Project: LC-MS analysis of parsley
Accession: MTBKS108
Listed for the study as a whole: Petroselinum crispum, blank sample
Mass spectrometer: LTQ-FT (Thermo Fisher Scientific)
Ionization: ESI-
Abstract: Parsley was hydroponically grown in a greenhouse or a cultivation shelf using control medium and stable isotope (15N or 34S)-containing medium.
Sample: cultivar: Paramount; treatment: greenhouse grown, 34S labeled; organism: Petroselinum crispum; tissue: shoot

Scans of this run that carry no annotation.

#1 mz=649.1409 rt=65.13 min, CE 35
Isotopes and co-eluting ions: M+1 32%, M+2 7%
313.243 [1] | 565.178 [1] | 586.294 [1] | 588.340 [2] | 602.312 [3] | 605.226 [100] | 607.178 [1] | 613.187 [2] | 627.295 [1] | 631.302 [2] | 640.240 [1]

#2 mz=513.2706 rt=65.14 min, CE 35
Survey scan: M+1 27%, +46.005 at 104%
148.936 [8] | 160.945 [6] | 163.072 [56] | 191.057 [17] | 325.328 [5] | 349.219 [100] | 367.311 [7] | 411.237 [5] | 433.416 [4] | 453.252 [4] | 467.736 [5] | 469.272 [44] | 470.510 [5] | 471.200 [6]

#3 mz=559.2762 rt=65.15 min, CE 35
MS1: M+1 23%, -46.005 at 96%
359.021 [2] | 375.289 [1] | 397.237 [5] | 415.288 [2] | 460.471 [1] | 491.309 [2] | 499.282 [2] | 513.341 [100] | 514.576 [4] | 515.213 [10] | 525.498 [1] | 540.248 [2] | 541.302 [3] | 543.705 [2]

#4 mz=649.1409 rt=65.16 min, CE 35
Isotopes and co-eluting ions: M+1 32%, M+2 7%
313.201 [2] | 475.120 [3] | 487.764 [2] | 501.144 [2] | 518.544 [2] | 536.166 [3] | 564.973 [3] | 602.138 [3] | 604.606 [12] | 606.168 [100] | 608.126 [5] | 618.616 [2] | 631.172 [6] | 632.199 [5]

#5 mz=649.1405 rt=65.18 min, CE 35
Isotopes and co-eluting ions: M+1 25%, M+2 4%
487.352 [1] | 603.409 [2] | 605.185 [100] | 607.206 [1] | 630.296 [2] | 631.276 [1]

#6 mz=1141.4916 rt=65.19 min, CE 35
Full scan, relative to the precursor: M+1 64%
807.759 [4] | 808.498 [20] | 867.792 [26] | 868.428 [96] | 952.512 [5] | 1011.693 [4] | 1012.483 [35] | 1048.410 [9] | 1062.622 [5] | 1063.493 [5] | 1079.434 [3] | 1081.484 [18] | 1097.515 [3] | 1123.355 [100]

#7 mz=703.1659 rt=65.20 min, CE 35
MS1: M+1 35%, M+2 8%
452.332 [3] | 514.103 [1] | 616.176 [3] | 618.141 [3] | 657.582 [2] | 659.188 [28] | 660.130 [100] | 685.980 [1]

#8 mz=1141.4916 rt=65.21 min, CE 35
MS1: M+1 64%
808.426 [5] | 809.386 [20] | 868.318 [31] | 869.447 [95] | 955.891 [4] | 1012.721 [9] | 1013.442 [26] | 1049.193 [10] | 1063.407 [5] | 1064.389 [6] | 1080.395 [3] | 1082.446 [19] | 1124.285 [100] | 1124.979 [4]

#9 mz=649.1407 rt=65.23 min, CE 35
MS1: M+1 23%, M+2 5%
563.339 [1] | 587.616 [1] | 604.088 [2] | 605.276 [100] | 606.142 [2] | 626.399 [1] | 630.827 [4]

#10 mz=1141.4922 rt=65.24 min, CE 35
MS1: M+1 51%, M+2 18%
808.458 [18] | 868.248 [100] | 952.573 [4] | 1012.444 [30] | 1035.333 [3] | 1048.429 [6] | 1062.519 [3] | 1063.495 [5] | 1079.313 [4] | 1080.578 [5] | 1081.388 [22] | 1122.667 [5] | 1123.356 [69] | 1124.537 [3]

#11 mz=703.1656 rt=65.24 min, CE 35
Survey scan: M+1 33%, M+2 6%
451.228 [2] | 452.203 [3] | 615.546 [2] | 616.422 [3] | 618.283 [2] | 659.087 [29] | 660.102 [100] | 673.282 [2]

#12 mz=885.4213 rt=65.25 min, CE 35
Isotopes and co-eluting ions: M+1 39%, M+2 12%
249.284 [3] | 268.176 [5] | 486.219 [5] | 504.292 [17] | 736.305 [27] | 754.395 [4] | 768.512 [7] | 780.281 [6] | 798.495 [19] | 823.305 [58] | 837.493 [5] | 841.396 [13] | 855.308 [100] | 867.405 [72]

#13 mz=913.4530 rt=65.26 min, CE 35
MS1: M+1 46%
278.182 [7] | 296.207 [6] | 314.294 [17] | 340.213 [8] | 532.291 [5] | 549.721 [5] | 550.338 [5] | 663.414 [4] | 782.540 [17] | 808.471 [11] | 826.464 [100] | 852.278 [10] | 869.383 [19] | 895.370 [15]

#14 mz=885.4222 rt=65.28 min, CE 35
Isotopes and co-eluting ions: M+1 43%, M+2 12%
268.079 [4] | 486.199 [4] | 504.278 [16] | 591.278 [3] | 736.259 [23] | 754.312 [5] | 768.577 [5] | 780.202 [6] | 798.409 [19] | 823.369 [52] | 837.388 [5] | 841.363 [12] | 855.325 [100] | 867.434 [81]

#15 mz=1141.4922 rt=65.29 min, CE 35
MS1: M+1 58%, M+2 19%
807.527 [3] | 808.448 [17] | 868.342 [100] | 952.473 [7] | 1012.357 [34] | 1048.371 [7] | 1062.134 [2] | 1063.163 [4] | 1079.401 [3] | 1080.955 [11] | 1081.612 [15] | 1097.326 [4] | 1122.270 [3] | 1123.449 [69]

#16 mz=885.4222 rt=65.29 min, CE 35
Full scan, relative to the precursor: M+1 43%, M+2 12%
504.235 [8] | 505.279 [10] | 592.173 [3] | 736.565 [8] | 737.392 [22] | 755.438 [3] | 769.264 [4] | 799.399 [14] | 812.245 [4] | 823.409 [4] | 824.334 [53] | 842.507 [16] | 856.306 [100] | 868.333 [91]

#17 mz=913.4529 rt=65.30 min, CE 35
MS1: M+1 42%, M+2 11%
296.344 [4] | 314.142 [22] | 340.252 [5] | 550.478 [13] | 594.224 [4] | 663.555 [4] | 681.452 [3] | 751.499 [4] | 782.327 [19] | 808.334 [6] | 826.455 [100] | 852.587 [7] | 869.385 [12] | 895.339 [12]

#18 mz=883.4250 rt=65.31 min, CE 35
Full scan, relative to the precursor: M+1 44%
266.210 [6] | 484.239 [5] | 502.330 [18] | 734.448 [27] | 752.108 [5] | 766.548 [7] | 778.462 [5] | 796.393 [13] | 821.386 [71] | 835.223 [10] | 839.450 [13] | 852.889 [6] | 853.512 [100] | 865.306 [83]

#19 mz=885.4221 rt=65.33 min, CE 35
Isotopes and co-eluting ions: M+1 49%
268.137 [5] | 486.339 [5] | 504.253 [26] | 735.626 [5] | 736.463 [26] | 768.452 [8] | 780.332 [4] | 798.466 [10] | 822.682 [6] | 823.360 [50] | 837.463 [6] | 841.396 [13] | 855.306 [100] | 867.353 [81]

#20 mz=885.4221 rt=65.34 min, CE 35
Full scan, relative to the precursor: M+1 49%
268.090 [11] | 504.317 [8] | 505.270 [16] | 523.226 [3] | 737.381 [25] | 755.288 [5] | 769.317 [10] | 781.419 [6] | 799.453 [15] | 824.286 [72] | 838.386 [6] | 842.447 [10] | 856.399 [99] | 868.334 [100]

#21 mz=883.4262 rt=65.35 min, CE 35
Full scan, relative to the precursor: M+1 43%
266.174 [7] | 284.278 [5] | 484.163 [3] | 502.282 [19] | 734.306 [33] | 752.405 [7] | 766.595 [6] | 778.210 [4] | 796.314 [17] | 821.406 [45] | 835.316 [6] | 839.294 [22] | 853.389 [100] | 865.256 [74]

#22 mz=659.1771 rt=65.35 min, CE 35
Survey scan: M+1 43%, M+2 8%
272.257 [2] | 275.086 [2] | 372.137 [2] | 391.238 [4] | 451.137 [100] | 495.253 [9] | 513.036 [15] | 555.198 [2] | 583.451 [4] | 615.157 [42] | 627.387 [9] | 640.669 [4] | 641.311 [6] | 643.158 [2]

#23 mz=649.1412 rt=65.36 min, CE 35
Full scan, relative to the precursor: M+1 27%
299.262 [6] | 398.237 [5] | 569.109 [7] | 587.369 [4] | 588.885 [5] | 603.972 [18] | 604.738 [5] | 605.664 [28] | 606.276 [100] | 609.382 [4] | 613.155 [14] | 614.277 [9] | 628.615 [6] | 632.534 [9]

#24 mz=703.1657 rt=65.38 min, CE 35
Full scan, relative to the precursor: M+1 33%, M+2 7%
451.149 [5] | 615.274 [3] | 617.106 [4] | 659.088 [100]

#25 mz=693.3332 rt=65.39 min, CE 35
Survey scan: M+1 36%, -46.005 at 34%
397.089 [7] | 577.163 [2] | 606.984 [4] | 631.292 [2] | 647.178 [100] | 649.347 [7] | 650.143 [2] | 651.630 [2] | 657.201 [2] | 661.479 [2] | 672.644 [2] | 673.913 [3] | 675.896 [2] | 683.705 [2]

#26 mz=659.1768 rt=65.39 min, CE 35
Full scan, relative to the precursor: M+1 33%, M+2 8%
330.932 [4] | 391.209 [7] | 451.154 [100] | 469.309 [2] | 477.055 [2] | 495.198 [7] | 513.089 [13] | 583.363 [3] | 613.342 [2] | 615.214 [50] | 626.188 [3] | 627.351 [7] | 640.303 [2] | 641.145 [3]

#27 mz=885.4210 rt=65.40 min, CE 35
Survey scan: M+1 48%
504.199 [12] | 505.269 [13] | 737.331 [22] | 755.338 [7] | 769.576 [5] | 799.394 [25] | 824.296 [80] | 825.316 [8] | 838.494 [5] | 842.308 [10] | 855.943 [6] | 856.551 [100] | 868.286 [68] | 869.124 [6]

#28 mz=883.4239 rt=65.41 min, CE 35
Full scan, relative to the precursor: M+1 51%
266.180 [7] | 484.302 [4] | 502.224 [21] | 734.454 [18] | 766.163 [6] | 778.364 [7] | 796.426 [25] | 809.606 [5] | 821.430 [80] | 835.427 [5] | 839.425 [13] | 853.498 [100] | 854.857 [5] | 865.417 [85]

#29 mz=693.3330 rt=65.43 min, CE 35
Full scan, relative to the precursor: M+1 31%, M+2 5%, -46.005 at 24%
397.172 [7] | 415.321 [2] | 647.161 [100] | 649.251 [3] | 674.384 [2]

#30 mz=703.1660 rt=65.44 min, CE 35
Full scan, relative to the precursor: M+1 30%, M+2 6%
451.328 [4] | 615.259 [3] | 617.148 [4] | 659.048 [100]

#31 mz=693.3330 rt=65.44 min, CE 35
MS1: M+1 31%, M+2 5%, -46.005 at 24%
249.149 [2] | 398.279 [2] | 505.490 [3] | 524.294 [3] | 556.130 [3] | 560.366 [6] | 590.428 [2] | 596.546 [3] | 608.460 [3] | 620.121 [2] | 647.322 [15] | 648.255 [100] | 650.155 [5] | 676.478 [3]

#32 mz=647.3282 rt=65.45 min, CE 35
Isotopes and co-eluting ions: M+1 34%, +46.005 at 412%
235.127 [5] | 249.171 [4] | 253.192 [7] | 287.136 [3] | 305.061 [3] | 379.274 [2] | 397.196 [100] | 415.194 [45] | 587.216 [3] | 603.358 [1] | 605.340 [3] | 611.082 [1] | 629.171 [1]

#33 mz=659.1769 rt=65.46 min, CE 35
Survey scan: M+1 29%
256.139 [2] | 349.264 [3] | 391.230 [5] | 451.222 [100] | 477.067 [2] | 495.208 [9] | 513.198 [29] | 583.308 [4] | 613.173 [4] | 615.136 [51] | 626.162 [3] | 627.316 [8] | 637.160 [2] | 641.619 [2]

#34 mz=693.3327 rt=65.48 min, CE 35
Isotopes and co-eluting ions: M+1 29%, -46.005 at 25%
397.205 [7] | 415.285 [3] | 647.155 [100] | 649.364 [1]

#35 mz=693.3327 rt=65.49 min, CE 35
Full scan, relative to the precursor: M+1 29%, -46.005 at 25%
263.094 [5] | 269.062 [5] | 397.283 [8] | 487.425 [5] | 607.488 [8] | 618.316 [8] | 622.286 [8] | 630.483 [4] | 647.085 [48] | 648.132 [100] | 658.438 [8] | 668.726 [5] | 675.410 [6] | 676.190 [7]

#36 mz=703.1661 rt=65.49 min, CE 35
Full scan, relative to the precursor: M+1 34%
451.229 [4] | 615.196 [2] | 617.081 [5] | 659.088 [100] | 685.369 [1]

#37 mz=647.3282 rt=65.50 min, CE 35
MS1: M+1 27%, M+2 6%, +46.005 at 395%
235.086 [5] | 249.185 [5] | 253.138 [6] | 287.098 [3] | 305.206 [4] | 397.149 [100] | 415.220 [47] | 587.420 [2]

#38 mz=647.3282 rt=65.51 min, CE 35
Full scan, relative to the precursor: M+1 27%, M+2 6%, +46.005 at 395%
235.221 [8] | 249.201 [6] | 250.308 [2] | 253.094 [9] | 254.093 [4] | 288.079 [3] | 305.212 [2] | 306.184 [3] | 397.161 [100] | 398.162 [66] | 415.143 [47] | 416.218 [39] | 588.336 [4] | 601.837 [3]

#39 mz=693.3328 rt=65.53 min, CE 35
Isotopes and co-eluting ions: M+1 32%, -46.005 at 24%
298.872 [7] | 398.215 [11] | 413.482 [9] | 416.374 [4] | 618.581 [4] | 621.464 [11] | 633.466 [4] | 647.209 [36] | 648.163 [100] | 649.397 [9] | 650.321 [12] | 658.222 [12] | 676.168 [6] | 676.799 [5]

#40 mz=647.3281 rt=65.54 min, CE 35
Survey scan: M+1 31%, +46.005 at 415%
235.145 [5] | 249.224 [5] | 253.135 [7] | 287.196 [3] | 305.088 [2] | 397.236 [100] | 415.134 [48]

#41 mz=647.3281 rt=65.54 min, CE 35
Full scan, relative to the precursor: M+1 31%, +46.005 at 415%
235.039 [5] | 236.133 [3] | 249.114 [6] | 250.218 [2] | 253.124 [7] | 254.202 [3] | 287.039 [3] | 305.185 [2] | 397.162 [100] | 398.136 [78] | 415.175 [43] | 416.252 [35] | 588.048 [3] | 606.365 [2]

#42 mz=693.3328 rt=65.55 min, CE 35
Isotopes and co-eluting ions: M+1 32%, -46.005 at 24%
397.456 [6] | 415.437 [46] | 438.394 [7] | 519.593 [11] | 564.722 [15] | 597.470 [22] | 608.431 [6] | 631.077 [50] | 635.518 [11] | 648.120 [18] | 649.122 [100] | 651.099 [15] | 676.883 [11] | 677.512 [16]

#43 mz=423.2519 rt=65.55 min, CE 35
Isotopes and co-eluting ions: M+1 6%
255.254 [100]

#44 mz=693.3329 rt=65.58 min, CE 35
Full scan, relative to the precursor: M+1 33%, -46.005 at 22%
414.922 [20] | 417.144 [15] | 519.733 [11] | 546.940 [17] | 623.539 [15] | 631.059 [100] | 635.437 [39] | 648.247 [19] | 649.041 [26] | 649.684 [14] | 651.204 [24] | 653.434 [22] | 663.501 [15] | 674.691 [14]

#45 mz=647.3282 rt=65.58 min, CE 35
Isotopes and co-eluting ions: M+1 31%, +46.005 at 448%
235.232 [8] | 236.152 [2] | 249.180 [3] | 250.269 [3] | 253.085 [8] | 254.084 [4] | 287.159 [3] | 305.148 [4] | 306.234 [2] | 397.131 [100] | 398.187 [74] | 415.235 [43] | 416.283 [41] | 485.813 [2]

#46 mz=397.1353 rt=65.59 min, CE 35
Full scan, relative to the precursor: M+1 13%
112.955 [11] | 124.989 [8] | 130.946 [7] | 142.962 [18] | 161.003 [39] | 221.009 [8] | 235.046 [100] | 277.290 [13] | 305.170 [11] | 323.044 [28] | 353.248 [13] | 361.106 [15] | 378.715 [13] | 379.398 [28]

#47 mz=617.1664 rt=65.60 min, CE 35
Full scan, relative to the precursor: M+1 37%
229.029 [2] | 289.148 [5] | 409.151 [100] | 427.275 [1] | 441.322 [1] | 453.271 [22] | 471.141 [6] | 573.193 [58] | 598.437 [1] | 599.323 [4]

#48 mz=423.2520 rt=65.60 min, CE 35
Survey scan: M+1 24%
167.087 [2] | 255.231 [100]

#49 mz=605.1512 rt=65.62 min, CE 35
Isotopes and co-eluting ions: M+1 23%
269.065 [100] | 311.055 [4] | 443.189 [6] | 455.132 [3] | 473.175 [33] | 545.264 [26] | 563.162 [58]

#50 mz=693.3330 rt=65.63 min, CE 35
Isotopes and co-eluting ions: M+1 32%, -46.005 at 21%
269.210 [10] | 398.908 [10] | 417.125 [13] | 491.664 [13] | 537.421 [10] | 550.021 [10] | 605.331 [10] | 631.009 [100] | 635.606 [27] | 649.215 [64] | 651.266 [51] | 653.412 [13] | 659.363 [32] | 677.256 [24]

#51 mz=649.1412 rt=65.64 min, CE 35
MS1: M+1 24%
309.111 [3] | 366.860 [3] | 397.452 [21] | 398.309 [22] | 399.196 [44] | 400.380 [4] | 416.160 [12] | 417.271 [25] | 577.975 [4] | 589.509 [5] | 603.461 [5] | 604.403 [10] | 606.227 [100] | 632.074 [4]

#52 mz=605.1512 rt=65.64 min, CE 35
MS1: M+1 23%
269.057 [100] | 270.134 [94] | 311.097 [4] | 312.229 [6] | 443.259 [1] | 444.098 [10] | 456.285 [4] | 473.203 [10] | 474.203 [48] | 546.148 [55] | 561.409 [1] | 563.326 [23] | 564.202 [94] | 587.569 [2]

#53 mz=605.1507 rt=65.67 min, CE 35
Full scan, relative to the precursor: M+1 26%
269.042 [100] | 311.147 [4] | 443.129 [6] | 455.254 [2] | 473.202 [33] | 545.201 [23] | 563.205 [57]

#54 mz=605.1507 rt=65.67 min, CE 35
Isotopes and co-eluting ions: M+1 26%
269.056 [100] | 270.068 [86] | 311.093 [5] | 312.146 [5] | 443.141 [3] | 444.158 [6] | 455.485 [2] | 456.294 [3] | 473.166 [16] | 474.255 [42] | 545.096 [8] | 546.171 [35] | 563.169 [17] | 564.182 [81]

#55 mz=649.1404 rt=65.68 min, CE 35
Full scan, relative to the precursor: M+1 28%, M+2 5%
315.253 [17] | 319.326 [35] | 397.166 [17] | 417.098 [10] | 489.171 [8] | 494.118 [8] | 507.429 [11] | 563.485 [8] | 604.545 [23] | 606.327 [15] | 607.368 [100] | 615.420 [18] | 632.349 [9] | 633.372 [19]

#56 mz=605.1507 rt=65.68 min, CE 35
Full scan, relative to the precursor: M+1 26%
269.104 [100] | 270.241 [93] | 271.123 [61] | 444.257 [6] | 445.267 [8] | 473.349 [13] | 474.721 [31] | 475.381 [33] | 545.536 [6] | 546.419 [9] | 547.156 [50] | 563.285 [6] | 564.242 [21] | 565.269 [100]

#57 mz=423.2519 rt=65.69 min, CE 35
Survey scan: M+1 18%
166.910 [1] | 255.255 [100]

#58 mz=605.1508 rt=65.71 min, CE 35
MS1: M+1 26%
268.241 [2] | 269.116 [100] | 311.171 [5] | 443.225 [6] | 455.277 [3] | 473.193 [30] | 545.221 [23] | 563.269 [62]

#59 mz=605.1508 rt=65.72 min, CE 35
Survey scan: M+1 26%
269.049 [100] | 270.039 [71] | 311.125 [5] | 312.171 [4] | 443.141 [4] | 444.198 [6] | 455.276 [1] | 456.283 [3] | 473.187 [23] | 474.240 [35] | 545.385 [12] | 546.287 [27] | 563.155 [21] | 564.269 [67]

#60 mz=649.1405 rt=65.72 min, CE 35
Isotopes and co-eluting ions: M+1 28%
319.314 [62] | 331.124 [14] | 399.210 [23] | 400.236 [8] | 422.014 [7] | 469.024 [10] | 563.288 [9] | 591.127 [18] | 604.175 [22] | 605.516 [14] | 607.039 [100] | 609.563 [7] | 619.303 [9] | 630.188 [8]
